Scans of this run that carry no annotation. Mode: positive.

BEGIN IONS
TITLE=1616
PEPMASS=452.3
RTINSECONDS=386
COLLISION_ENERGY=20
95.1 15
99.0 21
155.0 67
173.0 17
263.2 37
337.3 100
338.3 28
339.3 34
417.2 61
419.3 23
END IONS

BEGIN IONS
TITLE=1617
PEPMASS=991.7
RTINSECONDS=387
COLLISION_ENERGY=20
104.1 1
184.1 1
496.3 13
497.4 3
498.4 1
599.5 1
989.7 2
991.6 1
991.7 100
END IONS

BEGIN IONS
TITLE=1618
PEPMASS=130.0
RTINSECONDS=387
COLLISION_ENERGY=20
73.1 100
END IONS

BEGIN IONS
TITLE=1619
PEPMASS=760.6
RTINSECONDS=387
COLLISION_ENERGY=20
184.1 97
185.1 9
758.6 100
760.6 35
END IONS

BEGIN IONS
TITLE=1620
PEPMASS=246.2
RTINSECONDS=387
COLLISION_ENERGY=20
246.2 100
END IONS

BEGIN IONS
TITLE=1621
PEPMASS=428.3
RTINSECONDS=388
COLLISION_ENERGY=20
71.1 12
85.1 8
95.1 12
99.0 12
155.0 48
239.2 8
313.3 100
314.3 24
393.2 86
394.3 18
END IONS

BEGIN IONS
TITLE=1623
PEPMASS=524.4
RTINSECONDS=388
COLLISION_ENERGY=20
104.1 70
105.1 4
184.1 100
185.1 6
506.4 5
522.4 28
524.4 90
END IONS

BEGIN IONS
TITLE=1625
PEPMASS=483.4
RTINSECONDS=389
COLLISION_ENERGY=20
86.1 6
104.1 100
105.1 6
125.0 4
184.1 24
480.4 4
481.4 11
483.3 8
483.4 30
END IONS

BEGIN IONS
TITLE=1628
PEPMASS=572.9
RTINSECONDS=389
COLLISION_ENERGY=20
104.1 47
184.1 46
570.4 100
571.4 42
END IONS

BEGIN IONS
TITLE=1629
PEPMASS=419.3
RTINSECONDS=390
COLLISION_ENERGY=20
155.0 100
END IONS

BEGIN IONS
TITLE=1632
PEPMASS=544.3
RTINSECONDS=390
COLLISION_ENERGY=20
104.1 72
105.1 6
184.1 62
185.1 4
526.3 5
542.3 5
544.3 100
END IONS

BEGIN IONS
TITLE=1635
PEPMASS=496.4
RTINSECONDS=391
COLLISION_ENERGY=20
104.1 59
105.1 3
184.1 100
185.1 5
478.3 5
496.3 88
END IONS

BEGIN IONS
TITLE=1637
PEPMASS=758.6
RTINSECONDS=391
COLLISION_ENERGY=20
184.1 82
185.1 5
758.6 100
END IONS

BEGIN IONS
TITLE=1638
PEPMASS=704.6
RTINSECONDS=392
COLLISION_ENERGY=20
184.1 100
185.1 5
701.6 5
702.6 5
704.6 22
END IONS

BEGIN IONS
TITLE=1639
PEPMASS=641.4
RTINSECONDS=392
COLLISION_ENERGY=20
414.3 50
430.3 39
432.3 76
448.3 100
449.3 37
450.3 42
624.4 70
625.3 46
634.9 33
END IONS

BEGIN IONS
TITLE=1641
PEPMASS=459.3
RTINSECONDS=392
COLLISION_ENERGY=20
287.2 100
END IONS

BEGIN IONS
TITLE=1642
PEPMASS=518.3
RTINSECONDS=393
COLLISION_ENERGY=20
86.1 5
104.1 93
184.1 100
185.1 4
502.3 5
504.3 3
518.3 8
END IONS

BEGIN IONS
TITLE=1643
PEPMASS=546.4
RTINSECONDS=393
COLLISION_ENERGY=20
86.1 5
104.1 82
105.1 5
184.1 59
526.3 4
544.3 100
546.4 50
END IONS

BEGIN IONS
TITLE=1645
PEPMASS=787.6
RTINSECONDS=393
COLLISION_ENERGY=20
184.1 100
496.3 20
784.6 29
785.6 35
787.6 55
END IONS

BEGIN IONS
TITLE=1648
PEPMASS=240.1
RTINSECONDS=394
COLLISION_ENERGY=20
240.1 100
END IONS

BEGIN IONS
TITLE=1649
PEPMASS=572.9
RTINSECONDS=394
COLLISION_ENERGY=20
104.1 70
184.1 54
565.4 77
565.9 39
570.4 100
571.4 62
END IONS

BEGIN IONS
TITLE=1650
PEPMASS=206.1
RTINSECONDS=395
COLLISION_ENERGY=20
206.1 100
END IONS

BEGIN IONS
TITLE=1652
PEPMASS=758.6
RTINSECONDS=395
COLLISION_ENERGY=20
184.1 93
758.6 100
END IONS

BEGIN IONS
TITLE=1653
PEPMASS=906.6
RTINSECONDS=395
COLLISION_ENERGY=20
496.3 100
497.4 29
498.4 4
END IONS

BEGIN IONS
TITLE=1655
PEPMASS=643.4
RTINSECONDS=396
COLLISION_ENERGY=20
414.3 100
432.3 88
433.3 29
448.3 51
450.3 39
624.4 32
626.4 67
627.9 30
628.4 32
643.4 32
END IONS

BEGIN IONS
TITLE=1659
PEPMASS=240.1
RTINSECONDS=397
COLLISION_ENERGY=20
240.1 100
END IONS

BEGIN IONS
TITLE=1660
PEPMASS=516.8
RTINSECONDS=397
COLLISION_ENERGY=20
86.1 7
104.1 100
184.1 94
459.3 8
502.3 12
516.8 4
END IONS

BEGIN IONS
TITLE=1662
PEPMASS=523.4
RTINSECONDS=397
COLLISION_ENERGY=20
104.1 67
105.1 4
184.1 100
185.1 5
506.4 5
521.4 5
523.4 10
END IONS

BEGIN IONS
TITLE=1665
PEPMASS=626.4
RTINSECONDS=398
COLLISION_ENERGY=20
414.3 100
415.3 36
450.3 34
620.9 35
626.4 40
END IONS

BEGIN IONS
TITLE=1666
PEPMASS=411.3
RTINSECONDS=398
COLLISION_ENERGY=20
155.0 100
313.3 100
393.2 61
END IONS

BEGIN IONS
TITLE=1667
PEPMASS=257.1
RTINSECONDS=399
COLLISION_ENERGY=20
257.1 100
END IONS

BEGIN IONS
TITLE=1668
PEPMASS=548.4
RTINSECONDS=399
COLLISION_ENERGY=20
104.1 66
184.1 76
545.4 10
546.4 100
548.4 45
END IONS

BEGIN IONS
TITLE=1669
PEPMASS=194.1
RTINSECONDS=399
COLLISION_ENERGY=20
121.0 100
END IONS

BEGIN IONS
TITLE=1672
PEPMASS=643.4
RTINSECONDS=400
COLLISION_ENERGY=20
414.3 100
415.3 37
432.3 94
433.3 35
448.3 54
450.3 51
626.4 76
627.9 53
628.4 29
643.4 51
END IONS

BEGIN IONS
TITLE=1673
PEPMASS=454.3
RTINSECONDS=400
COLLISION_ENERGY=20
99.0 21
155.0 78
263.2 38
337.3 100
338.3 27
339.3 42
341.3 23
417.2 50
418.3 20
419.3 31
END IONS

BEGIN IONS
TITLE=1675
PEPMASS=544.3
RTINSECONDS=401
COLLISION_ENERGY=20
86.1 4
104.1 56
105.1 5
184.1 54
487.3 4
542.3 4
544.3 100
END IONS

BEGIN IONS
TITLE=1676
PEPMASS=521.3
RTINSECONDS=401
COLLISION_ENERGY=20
86.1 3
104.1 74
184.1 100
185.1 3
506.4 5
521.4 7
END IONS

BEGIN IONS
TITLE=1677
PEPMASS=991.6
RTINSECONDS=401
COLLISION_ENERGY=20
496.3 13
497.4 3
599.4 1
989.7 3
991.7 100
END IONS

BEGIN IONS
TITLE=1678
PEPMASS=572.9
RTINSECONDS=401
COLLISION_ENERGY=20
104.1 96
184.1 100
565.4 65
565.9 65
570.4 76
END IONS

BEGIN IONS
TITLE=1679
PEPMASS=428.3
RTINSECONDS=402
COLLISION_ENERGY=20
71.1 7
95.1 9
99.0 12
109.1 6
155.0 42
239.2 11
313.3 100
314.3 18
393.2 92
394.3 21
END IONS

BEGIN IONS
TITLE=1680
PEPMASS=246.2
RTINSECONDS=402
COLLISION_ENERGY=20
246.2 100
END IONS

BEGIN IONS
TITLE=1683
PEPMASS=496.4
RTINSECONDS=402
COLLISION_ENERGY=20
104.1 60
105.1 3
184.1 100
185.1 5
478.3 5
496.3 88
END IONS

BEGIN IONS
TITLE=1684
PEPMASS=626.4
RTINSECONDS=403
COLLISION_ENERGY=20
414.3 100
415.3 28
432.3 36
450.3 46
620.9 20
626.4 39
END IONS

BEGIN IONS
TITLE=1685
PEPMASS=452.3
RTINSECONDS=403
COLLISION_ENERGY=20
95.1 14
99.0 20
155.0 59
173.0 17
263.2 41
337.3 100
338.3 23
339.3 31
417.2 55
419.3 21
END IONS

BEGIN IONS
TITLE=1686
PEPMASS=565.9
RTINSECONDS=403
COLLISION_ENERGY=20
104.1 76
184.1 100
END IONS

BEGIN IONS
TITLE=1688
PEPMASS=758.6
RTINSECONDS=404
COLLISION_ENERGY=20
184.1 82
758.6 100
END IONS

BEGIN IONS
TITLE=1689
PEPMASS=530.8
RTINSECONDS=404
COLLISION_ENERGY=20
104.1 100
END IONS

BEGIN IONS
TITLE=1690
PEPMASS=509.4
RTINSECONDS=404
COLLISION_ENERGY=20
86.1 5
104.1 100
105.1 5
125.0 4
184.1 40
509.4 23
END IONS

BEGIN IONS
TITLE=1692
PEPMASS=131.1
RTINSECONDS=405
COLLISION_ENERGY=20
73.1 100
END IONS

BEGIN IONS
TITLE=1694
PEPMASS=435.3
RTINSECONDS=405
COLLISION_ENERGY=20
155.0 61
263.2 41
337.3 100
339.3 26
417.2 35
END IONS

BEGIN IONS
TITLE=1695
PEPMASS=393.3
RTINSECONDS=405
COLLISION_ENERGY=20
99.0 50
155.0 100
END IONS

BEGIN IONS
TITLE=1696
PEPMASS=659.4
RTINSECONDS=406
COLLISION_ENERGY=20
448.3 100
464.3 90
466.3 91
END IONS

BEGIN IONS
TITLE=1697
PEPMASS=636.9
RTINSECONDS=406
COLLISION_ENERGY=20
524.4 53
620.9 60
620.9 67
621.4 66
626.9 44
627.9 100
628.4 57
END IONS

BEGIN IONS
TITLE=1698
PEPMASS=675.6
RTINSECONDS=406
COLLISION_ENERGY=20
184.1 100
675.6 49
END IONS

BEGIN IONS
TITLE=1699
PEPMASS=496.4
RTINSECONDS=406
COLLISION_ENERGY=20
86.1 3
104.1 61
184.1 100
185.1 5
478.3 5
496.3 90
END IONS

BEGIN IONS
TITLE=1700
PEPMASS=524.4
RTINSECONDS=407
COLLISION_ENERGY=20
86.1 3
104.1 74
105.1 4
184.1 100
185.1 5
506.4 5
522.4 29
524.4 100
END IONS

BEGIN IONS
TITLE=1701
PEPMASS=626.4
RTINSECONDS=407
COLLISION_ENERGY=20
414.3 100
415.3 34
432.3 54
450.3 34
620.9 27
626.4 30
END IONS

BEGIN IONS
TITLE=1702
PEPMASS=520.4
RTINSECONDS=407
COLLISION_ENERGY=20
86.1 5
104.1 86
184.1 100
185.1 3
504.4 3
506.4 4
518.3 3
520.3 45
END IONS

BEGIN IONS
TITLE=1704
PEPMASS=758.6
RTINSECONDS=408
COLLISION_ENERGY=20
184.1 98
185.1 9
739.0 7
739.5 8
743.4 8
758.6 100
END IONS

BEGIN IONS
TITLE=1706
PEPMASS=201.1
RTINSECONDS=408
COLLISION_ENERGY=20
84.0 100
END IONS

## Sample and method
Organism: Homo sapiens
Instrument: Bruker Impact II QqTOF
Method: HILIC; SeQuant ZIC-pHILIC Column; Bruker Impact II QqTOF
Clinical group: compensated NAFLD-related cirrhosis
Material: serum
Sample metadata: chromatography: HILIC; SeQuant ZIC-pHILIC Column
Dataset: Cirrhosis-related metabolomics study
Accession: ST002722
